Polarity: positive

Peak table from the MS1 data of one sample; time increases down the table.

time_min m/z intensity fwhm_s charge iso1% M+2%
15.30 147.952 1.4e1 4 - - -
15.31 372.082 6.6e1 4 - - -
15.31 524.490 5.0e1 8 - - -
15.31 622.584 3.9e1 7 - - -
15.31 526.502 3.5e1 5 - - -
15.31 674.619 3.2e1 5 - - -
15.31 520.457 3.0e1 4 - - -
15.31 631.547 1.7e1 5 - - -
15.31 702.639 2.4e1 5 - - -
15.31 595.555 2.3e1 3 - - -
15.31 515.319 2.3e1 3 - - -
15.31 484.451 2.2e1 9 - - -
15.31 615.527 1.9e1 6 - - -
15.31 651.616 1.9e1 9 - - -
15.32 560.475 3.6e1 15 - - -
15.32 506.446 2.6e1 7 - - -
15.32 661.598 2.5e1 6 - - -
15.32 600.502 2.3e1 3 - - -
15.32 492.431 1.6e1 7 - - -
15.32 794.497 1.1e1 7 - - -
15.33 186.978 7.0e1 20 - - -
15.33 596.569 3.7e1 6 - - -
15.33 535.472 3.1e1 8 - - -
15.33 591.538 2.7e1 7 - - -
15.33 577.520 2.4e1 4 - - -
15.33 500.492 1.9e1 5 - - -
15.34 614.521 2.0e1 6 - - -
15.35 427.280 7.4e1 5 - - -
15.35 548.477 5.2e1 7 - - -
15.35 508.447 3.5e1 6 - - -
15.35 658.583 3.1e1 9 - - -
15.35 555.530 2.5e1 5 - - -
15.35 567.533 2.4e1 4 - - -
15.35 656.568 1.7e1 4 - - -
15.36 566.522 4.9e1 6 - - -
15.36 648.599 4.6e1 13 1 46 -
15.36 101.512 4.1e1 18 - - -
15.36 572.486 2.9e1 6 - - -
15.36 528.519 1.9e1 6 - - -
15.36 538.495 6.1e1 4 - - -
15.36 608.567 4.8e1 7 - - -
15.36 634.573 4.2e1 10 - - -
15.36 618.544 3.9e1 8 - - -
15.36 636.592 3.3e1 3 - - -
15.36 563.499 3.3e1 8 - - -
15.36 551.495 2.8e1 6 - - -
15.36 523.459 2.4e1 3 - - -
15.36 511.474 2.4e1 5 - - -
15.36 575.511 2.0e1 6 - - -
15.36 244.886 1.9e1 5 - - -
15.36 167.988 1.2e1 3 - - -
15.37 650.611 3.0e1 6 - - -
15.37 505.223 2.9e1 7 - - -
15.37 637.603 2.8e1 7 - - -
15.37 138.987 2.6e1 4 - - -
15.37 125.974 1.1e1 3 - - -
15.38 594.566 4.7e1 4 - - -
15.38 554.526 4.6e1 10 - - -
15.38 527.505 2.5e1 12 - - -
15.38 586.498 2.0e1 6 - - -
15.38 541.174 1.7e1 3 - - -
15.39 622.573 5.3e1 3 - - -
15.39 664.616 2.9e1 5 - - -
15.39 245.873 2.7e1 7 - - -
15.39 663.599 2.1e1 6 - - -
15.39 482.435 2.1e1 6 - - -
15.39 185.987 1.4e1 4 - - -
15.39 102.134 1.3e1 6 - - -
15.40 616.535 3.6e1 10 - - -
15.40 644.575 2.7e1 4 - - -
15.40 597.581 1.9e1 3 - - -
15.40 103.962 1.6e1 9 - - -
15.40 640.542 1.6e1 3 - - -
15.41 539.504 3.7e1 7 - - -
15.41 715.147 2.3e1 6 - - -
15.41 603.516 2.3e1 6 - - -
15.41 615.520 1.5e1 5 - - -
15.42 526.497 4.8e1 11 - - -
15.42 610.592 3.7e1 5 - - -
15.42 484.460 3.1e1 8 - - -
15.42 688.631 2.7e1 10 - - -
15.42 541.508 2.6e1 14 - - -
15.42 595.559 2.6e1 7 - - -
15.42 468.424 2.1e1 5 - - -
15.42 643.572 1.8e1 6 - - -
15.42 576.503 6.4e1 6 - - -
15.42 534.462 4.9e1 6 - - -
15.42 101.514 3.5e1 5 - - -
15.42 284.899 3.3e1 5 - - -
15.42 506.437 3.0e1 12 - - -
15.42 658.577 3.0e1 3 - - -
15.42 532.454 2.9e1 4 - - -
15.42 480.425 2.3e1 5 - - -
15.43 588.503 4.1e1 4 - - -
15.43 223.981 3.9e1 5 - - -
15.43 369.272 1.6e1 4 - - -
15.44 562.492 5.7e1 5 - - -
15.44 527.493 2.3e1 4 - - -
15.44 114.022 2.1e1 7 - - -
15.44 583.554 1.9e1 3 - - -
15.44 163.993 1.2e1 6 - - -
15.45 383.256 6.9e1 10 - - -
15.45 526.508 5.1e1 10 - - -
15.45 453.750 2.3e1 6 - - -
15.46 538.493 7.2e1 3 - - -
15.46 508.453 4.2e1 3 - - -
15.46 138.979 2.3e1 5 - - -
15.46 511.477 2.0e1 4 - - -
15.46 256.900 2.0e1 7 - - -
15.46 717.647 1.2e1 4 - - -
15.47 588.513 4.2e1 4 - - -
15.47 512.481 3.7e1 6 - - -
15.47 581.546 3.3e1 11 - - -
15.47 551.509 3.2e1 6 - - -
15.47 494.446 3.2e1 6 3 76 -
15.47 523.468 3.0e1 9 - - -
15.47 593.549 3.0e1 2 - - -
15.47 635.588 3.0e1 5 - - -
15.47 621.575 2.8e1 9 - - -
15.47 101.015 2.8e1 21 - - -
15.47 656.559 2.5e1 4 - - -
15.47 518.443 2.1e1 8 - - -
15.47 602.523 4.3e1 9 - - -
15.47 646.585 3.4e1 8 - - -
15.47 623.582 2.6e1 10 - - -
15.47 663.607 2.5e1 7 - - -
15.47 611.565 2.4e1 3 - - -
15.47 286.902 1.4e1 4 - - -
15.48 576.510 6.0e1 4 - - -
15.48 600.511 3.4e1 9 - - -
15.48 678.633 3.3e1 5 - - -
15.48 625.586 2.3e1 6 - - -
15.48 521.451 2.3e1 6 - - -
15.48 558.470 2.0e1 4 - - -
15.48 167.985 1.3e1 4 - - -
15.49 664.624 4.1e1 11 1 52 76
15.49 494.441 3.1e1 9 - - -
15.49 572.473 2.6e1 5 - - -
15.49 525.481 2.4e1 4 - - -
15.49 684.577 1.5e1 4 - - -
15.49 599.465 1.4e1 4 - - -
15.49 102.513 1.2e1 9 - - -
15.50 618.552 4.7e1 5 - - -
15.50 223.985 4.1e1 16 - - -
15.50 577.503 3.4e1 5 - - -
15.50 675.604 2.4e1 5 - - -
15.50 454.419 1.5e1 5 - - -
15.50 137.965 1.4e1 4 - - -
15.51 618.546 5.0e1 5 - - -
15.51 674.603 2.9e1 7 - - -
15.51 507.241 2.9e1 6 - - -
15.51 614.536 2.9e1 5 - - -
15.51 492.431 2.5e1 7 - - -
15.51 619.540 2.1e1 6 - - -
15.51 515.324 1.9e1 11 - - -
15.51 657.578 1.3e1 4 - - -
15.52 536.484 6.5e1 37 - - -
15.52 606.561 5.6e1 10 1 55 -
15.52 604.546 5.3e1 4 - - -
15.52 510.469 4.9e1 15 - - -
15.52 534.469 4.5e1 12 - - -
15.52 102.134 1.3e1 11 - - -
15.53 578.529 7.4e1 14 - - -
15.53 552.509 6.7e1 13 - - -
15.53 658.577 3.1e1 5 - - -
15.53 113.971 3.0e1 10 - - -
15.53 482.439 2.9e1 5 - - -
15.53 532.454 2.8e1 7 - - -
15.53 441.280 2.1e1 12 - - -
15.53 562.492 5.2e1 4 - - -
15.53 688.625 2.7e1 5 - - -
15.53 704.644 2.5e1 7 - - -
15.53 505.228 2.4e1 6 - - -
15.53 457.301 1.8e1 4 - - -
15.53 500.499 1.8e1 6 - - -
15.53 507.248 1.8e1 5 - - -
15.53 100.965 1.7e1 13 - - -
15.53 571.524 1.4e1 4 - - -
15.53 740.668 1.2e1 4 - - -
15.54 688.611 2.7e1 6 - - -
15.54 146.980 2.6e1 5 - - -
15.54 561.508 2.5e1 4 - - -
15.54 589.515 2.2e1 5 - - -
15.54 698.603 1.9e1 4 - - -
15.54 469.438 1.2e1 6 - - -
15.55 101.077 7.0e1 32 - - -
15.55 552.517 6.8e1 15 - - -
15.56 145.956 3.8e1 11 - - -
15.56 110.021 3.7e1 6 - - -
15.56 549.481 2.6e1 6 - - -
15.56 495.443 1.4e1 5 - - -
15.57 140.996 6.7e1 16 - - -
15.57 596.576 4.4e1 3 - - -
15.57 591.518 3.8e1 8 - - -
15.57 638.611 3.4e1 4 - - -
15.57 496.453 3.3e1 8 - - -
15.57 609.565 3.1e1 5 - - -
15.57 471.297 2.8e1 4 - - -
15.57 158.968 2.7e1 7 - - -
15.57 138.982 2.6e1 7 - - -
15.57 625.604 2.5e1 6 - - -
15.57 570.560 2.2e1 10 - - -
15.57 720.662 1.2e1 2 - - -
15.58 648.604 4.5e1 4 - - -
15.58 666.631 3.4e1 4 - - -
15.58 245.877 2.6e1 7 - - -
15.58 632.565 4.5e1 20 - - -
15.58 560.488 3.8e1 7 - - -
15.58 676.625 3.2e1 17 - - -
15.58 525.493 3.0e1 7 - - -
15.58 628.538 2.7e1 8 - - -
15.58 640.535 1.9e1 7 - - -
15.58 507.431 1.6e1 5 - - -
15.59 580.540 6.6e1 25 1 47 -
15.59 508.465 3.5e1 6 - - -
15.59 427.274 3.0e1 5 - - -
15.59 142.993 2.7e1 3 - - -
15.59 535.482 2.5e1 5 - - -
15.59 468.430 1.9e1 10 - - -
15.59 504.424 1.3e1 5 - - -
15.59 167.987 1.2e1 9 - - -
15.60 608.571 5.7e1 14 - - -
15.60 610.579 4.6e1 5 - - -
15.60 569.548 3.0e1 3 - - -
15.61 338.332 6.3e1 5 - - -
15.61 577.516 3.9e1 13 - - -
15.61 688.634 2.6e1 6 - - -
15.61 466.399 2.4e1 4 - - -
15.61 101.972 1.5e1 4 - - -
15.62 588.510 5.1e1 9 - - -
15.62 574.496 4.8e1 30 - - -
15.62 602.519 4.5e1 9 - - -
15.62 674.617 4.1e1 5 - - -
15.62 579.532 3.9e1 10 - - -
15.62 619.553 3.2e1 3 - - -
15.62 651.616 3.1e1 4 - - -
15.62 597.580 2.7e1 5 - - -
15.62 684.590 2.6e1 3 - - -
15.62 692.663 2.1e1 4 - - -
15.62 927.160 1.6e1 5 - - -
15.63 624.598 5.2e1 6 - - -
15.63 534.476 4.2e1 3 - - -
15.63 146.985 2.9e1 6 - - -
15.63 559.447 1.2e1 3 - - -
15.64 576.510 6.1e1 4 - - -
15.64 588.502 4.5e1 3 - - -
15.64 664.633 3.8e1 9 - - -
15.64 520.458 3.7e1 8 - - -
15.64 565.516 3.7e1 7 - - -
15.64 607.554 3.3e1 8 - - -
15.64 560.476 3.2e1 2 - - -
15.64 656.571 2.5e1 4 - - -
15.64 494.776 1.6e1 4 - - -
15.64 661.413 1.5e1 6 - - -
15.64 621.386 1.1e1 4 - - -
15.64 932.557 5.5e1 8 - - -
15.64 522.472 5.3e1 7 - - -
15.64 526.492 5.1e1 6 - - -
15.64 498.472 3.2e1 11 - - -
15.64 142.991 3.1e1 9 - - -
15.64 672.595 3.1e1 8 - - -
15.64 103.962 1.5e1 6 - - -
15.65 540.513 6.0e1 31 - - -
15.65 537.485 3.7e1 6 - - -
15.65 523.469 2.7e1 5 - - -
15.65 561.495 2.5e1 5 - - -
15.65 715.137 2.1e1 13 - - -
15.66 577.507 4.3e1 12 - - -
15.66 591.525 4.3e1 5 - - -
15.66 110.023 3.4e1 13 - - -
15.66 691.625 2.0e1 5 - - -
15.66 103.962 1.5e1 6 - - -
15.67 609.576 3.0e1 6 - - -
15.67 933.549 2.8e1 5 - - -
15.67 642.545 2.7e1 7 - - -
15.67 690.635 2.6e1 4 - - -
15.67 663.607 2.6e1 5 - - -
15.67 509.460 2.0e1 6 - - -
15.67 455.244 1.8e1 4 - - -
15.67 681.664 1.3e1 5 - - -
15.68 562.498 6.7e1 17 - - -
15.68 548.471 5.5e1 9 - - -
15.68 338.325 5.3e1 15 - - -
15.68 512.475 3.9e1 6 - - -
15.68 532.457 2.6e1 5 - - -
15.68 679.640 2.4e1 8 - - -
15.68 667.619 2.3e1 5 - - -
15.68 521.452 1.7e1 5 - - -
15.69 568.539 6.9e1 28 - - -
15.69 565.510 5.3e1 16 - - -
15.69 674.600 3.9e1 5 - - -
15.69 658.586 3.4e1 9 - - -
15.69 688.615 2.9e1 6 - - -
15.69 686.607 2.3e1 6 - - -
15.69 486.225 1.9e1 6 - - -
15.69 470.446 1.6e1 5 - - -
15.69 185.116 1.2e1 4 - - -
15.69 782.526 3.3e1 6 - - -
15.69 165.991 2.4e1 10 - - -
15.69 927.152 2.0e1 5 - - -
15.70 526.497 5.0e1 3 - - -
15.70 595.545 3.3e1 5 - - -
15.70 494.435 3.0e1 9 - - -
15.71 592.528 7.3e1 5 - - -
15.71 646.571 5.2e1 8 - - -
15.71 628.517 3.0e1 4 - - -
15.71 484.453 2.5e1 7 - - -
15.71 615.505 2.3e1 5 - - -
15.71 497.458 2.0e1 6 - - -
15.72 141.986 5.7e1 6 - - -
15.72 551.505 4.1e1 13 - - -
15.72 563.490 3.2e1 6 - - -
15.72 535.483 2.7e1 5 - - -
15.72 500.493 1.7e1 5 - - -
15.73 562.501 6.6e1 6 - - -
15.73 648.595 5.2e1 11 - - -
15.73 243.879 3.9e1 16 - - -
15.73 115.968 2.7e1 10 - - -
15.73 627.513 2.4e1 5 - - -
15.73 229.130 2.2e1 5 - - -
15.73 507.241 2.1e1 4 - - -
15.73 515.332 2.1e1 4 - - -
15.73 471.290 1.9e1 3 - - -
15.74 600.511 4.0e1 11 - - -
15.74 623.586 3.8e1 5 - - -
15.74 546.467 3.1e1 6 - - -
15.74 647.590 2.8e1 8 - - -
15.74 103.963 2.4e1 5 - - -
15.74 113.973 1.5e1 5 - - -
15.75 524.483 7.4e1 16 - - -
15.75 594.553 7.1e1 3 - - -
15.75 508.458 4.5e1 3 - - -
15.75 688.604 2.5e1 3 - - -
15.75 549.492 2.4e1 4 - - -
15.75 643.544 2.1e1 4 - - -
15.75 521.443 1.9e1 4 - - -
15.75 365.245 1.9e1 3 - - -
15.75 701.635 1.5e1 4 - - -
15.75 634.585 6.7e1 4 - - -
15.75 182.967 6.5e1 12 - - -
15.75 581.547 3.4e1 7 - - -
15.75 619.563 3.1e1 6 - - -
15.75 146.987 2.8e1 5 - - -
15.75 625.620 2.5e1 4 - - -
15.75 170.101 1.3e1 4 - - -
15.76 588.512 5.5e1 6 - - -
15.76 520.456 4.0e1 5 - - -
15.76 186.976 3.8e1 5 - - -
15.76 617.535 3.6e1 5 - - -
15.76 223.987 3.1e1 3 - - -
15.76 656.553 2.4e1 4 - - -
15.76 137.967 1.2e1 3 - - -
15.77 485.315 4.8e1 4 - - -
15.77 141.001 4.4e1 2 - - -
15.77 560.483 4.4e1 11 - - -
15.77 563.498 3.4e1 9 - - -
15.77 541.526 2.7e1 3 - - -
15.78 660.591 5.1e1 9 1 56 -
15.78 621.564 3.5e1 12 - - -
15.78 146.983 2.9e1 6 - - -
15.78 523.474 2.3e1 3 - - -
15.78 114.017 1.3e1 5 - - -
15.79 576.505 7.3e1 9 - - -
15.79 650.608 5.6e1 19 - - -
15.79 646.580 4.4e1 5 - - -
15.79 560.473 3.3e1 5 - - -
15.79 614.515 3.1e1 5 - - -
15.79 583.563 2.9e1 5 - - -
15.79 615.516 2.3e1 6 - - -
15.79 928.185 1.7e1 6 - - -
15.79 140.960 1.4e1 5 - - -
15.79 635.432 1.1e1 4 - - -
15.80 594.562 7.1e1 3 - - -
15.80 596.567 6.7e1 7 - - -
15.80 397.194 5.7e1 4 - - -
15.80 548.482 5.5e1 31 - - -
15.80 642.558 3.7e1 10 - - -
15.80 603.519 3.6e1 5 - - -
15.80 609.584 3.5e1 6 - - -
15.80 223.981 3.3e1 4 - - -
15.80 586.489 2.7e1 5 - - -
15.80 144.985 7.1e1 40 - - -
15.80 608.570 6.8e1 9 - - -
15.80 579.526 4.8e1 16 - - -
15.80 529.339 4.5e1 11 - - -
15.80 522.476 4.1e1 7 - - -
15.80 496.457 3.6e1 18 - - -
15.80 112.519 3.2e1 5 - - -
15.80 513.477 1.7e1 4 - - -
15.80 545.445 1.6e1 6 - - -
15.80 217.098 1.2e1 7 - - -
15.81 582.552 5.8e1 9 - - -
15.81 672.592 3.5e1 8 - - -
15.81 686.598 3.3e1 9 - - -
15.81 598.592 2.9e1 6 - - -
15.81 601.495 2.6e1 7 - - -
15.81 542.530 2.4e1 4 - - -
15.81 706.660 2.1e1 4 - - -
15.81 393.201 1.4e1 4 - - -
15.82 540.513 6.4e1 12 - - -
